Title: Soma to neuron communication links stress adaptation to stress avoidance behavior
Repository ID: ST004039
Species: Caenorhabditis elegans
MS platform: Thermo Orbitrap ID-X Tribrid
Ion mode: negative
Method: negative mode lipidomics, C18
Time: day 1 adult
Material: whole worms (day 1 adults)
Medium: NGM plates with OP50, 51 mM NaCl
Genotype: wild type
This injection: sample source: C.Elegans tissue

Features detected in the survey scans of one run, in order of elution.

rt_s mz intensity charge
502 788.5230 9.8e5 1
505 259.1185 6.8e5 -
505 750.5072 6.5e5 1
505 273.1343 4.5e5 -
509 888.5750 9.2e6 1
509 733.4812 5.7e5 1
514 760.4917 2.0e6 1
515 566.4425 3.1e6 1
517 800.5441 1.7e6 1
517 895.5329 8.0e5 1
519 722.4762 1.5e6 1
520 812.5440 6.5e5 1
523 808.5126 8.5e5 1
523 788.5439 8.3e5 1
523 710.4760 6.7e5 1
528 864.5746 4.2e6 1
531 850.5593 1.5e7 1
534 747.5654 4.2e5 1
538 788.5440 2.0e6 1
538 876.5747 6.0e5 1
543 808.5124 4.2e5 1
544 786.5071 9.4e5 1
544 660.4606 4.3e5 1
546 826.5595 3.1e6 1
549 748.4913 6.0e5 1
551 814.5595 2.4e6 1
551 698.4761 7.9e5 1
552 776.5441 7.3e5 1
554 776.5225 7.5e5 1
554 627.5202 7.0e5 1
555 883.5328 5.6e6 1
555 453.3946 8.5e5 1
555 710.4760 4.9e5 1
558 325.3112 5.4e6 1
560 629.5358 8.7e6 1
560 736.4915 6.1e5 1
560 788.5439 5.0e5 1
561 890.5904 2.2e6 1
564 826.5594 3.1e6 1
566 838.5590 3.6e6 1
567 748.4912 2.1e6 1
569 724.4916 5.6e5 1
570 864.5750 2.7e7 1
573 686.4759 1.3e6 1
579 840.5746 4.4e6 1
581 798.5280 7.6e5 1
582 740.5456 4.6e6 1
582 802.5593 4.2e6 1
582 852.5746 3.4e6 1
589 776.5438 6.3e5 1
589 712.4914 5.6e5 1
592 674.4759 5.5e5 1
595 790.5383 2.8e6 1
595 890.5902 2.8e6 1
602 724.4917 9.9e5 1
602 814.5594 8.3e5 1
604 736.4917 9.0e6 1
604 802.5594 2.2e6 1
605 822.5281 1.4e6 1
608 585.3288 2.4e7 1
608 840.5747 4.2e6 1
608 648.3242 4.0e5 1
610 762.5071 1.6e7 1
614 852.5746 6.3e6 1
616 719.4886 7.5e6 1
617 828.5750 2.1e6 1
621 659.5463 9.8e5 1
621 750.5069 7.3e5 1
622 700.4916 2.5e6 1
622 662.4762 5.0e5 1
622 712.4915 4.8e5 1
624 313.0783 4.1e5 -
625 866.5903 9.0e6 1
627 738.5073 9.2e5 1
630 674.4759 1.2e6 1
631 467.4466 5.7e5 1
633 786.5281 5.8e5 1
634 339.3265 7.9e6 1
636 828.5751 9.5e6 1
636 790.5595 2.3e6 1
636 852.5746 1.4e6 1
639 796.6526 2.3e6 1
639 778.5384 4.1e5 1
643 712.4917 2.9e6 1
645 700.4917 1.4e6 1
648 738.5074 3.6e6 1
649 816.5751 3.8e6 1
651 892.6060 9.8e5 1
651 773.5328 8.4e5 1
651 792.5534 5.9e5 1
652 255.1964 4.0e5 -
654 750.5073 1.5e7 1
657 726.5073 6.8e5 1
659 695.4887 8.7e5 1
660 866.5905 3.1e6 1
663 738.5074 1.5e6 -
663 754.5384 7.8e5 1
665 878.5906 1.4e7 1
665 806.5333 1.1e6 1
666 764.5227 2.6e6 1
